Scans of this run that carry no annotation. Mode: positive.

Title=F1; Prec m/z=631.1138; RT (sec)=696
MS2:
631.1149,1000
628.0723,45
END

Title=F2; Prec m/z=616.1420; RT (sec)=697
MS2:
616.1398,271
492.0550,100
421.9953,177
420.9941,159
418.0331,146
417.0338,139
403.9851,91
402.9809,122
359.0675,320
358.0690,680
357.0681,1000
356.0692,541
355.0688,383
347.9757,91
302.0590,167
301.0590,436
300.0619,293
299.0613,293
289.0082,87
288.0065,170
287.0066,442
286.0108,279
285.0097,261
242.0932,168
241.0914,513
240.0963,343
239.0931,408
223.0819,135
222.0833,95
221.0848,112
168.0541,111
167.0537,398
151.0404,108
149.0440,291
91.0573,105
73.0458,105
END

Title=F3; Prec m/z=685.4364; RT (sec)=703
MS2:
685.4366,1000
END

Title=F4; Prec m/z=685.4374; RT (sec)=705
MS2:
685.4374,1000
683.4494,8
END

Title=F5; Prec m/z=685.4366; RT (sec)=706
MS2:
685.4370,1000
END

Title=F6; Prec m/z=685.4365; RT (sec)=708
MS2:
685.4361,1000
END

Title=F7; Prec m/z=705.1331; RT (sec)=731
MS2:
705.1351,1000
452.2865,63
END

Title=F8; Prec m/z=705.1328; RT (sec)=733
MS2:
705.1326,1000
607.3849,90
551.3387,82
135.0039,89
END

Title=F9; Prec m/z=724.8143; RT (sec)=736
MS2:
724.8116,1000
710.1506,155
709.8235,120
709.4717,120
687.4418,135
686.4432,549
685.4371,947
539.3531,87
475.2845,96
452.2795,136
END

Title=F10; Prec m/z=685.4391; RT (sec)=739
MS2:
685.4355,1000
683.4440,82
430.1014,55
429.0934,90
360.0266,56
359.0269,156
355.0606,72
299.0591,87
281.0484,52
239.1003,127
225.0444,57
221.0836,46
END

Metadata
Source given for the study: food metagenome
MS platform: maXis
Sample: material: food; method: C18 reverse phase, positive ESI, maXis Impact HD; extract: ethanol-water
Study: GFOP - Food - Plate1-26;28
Accession: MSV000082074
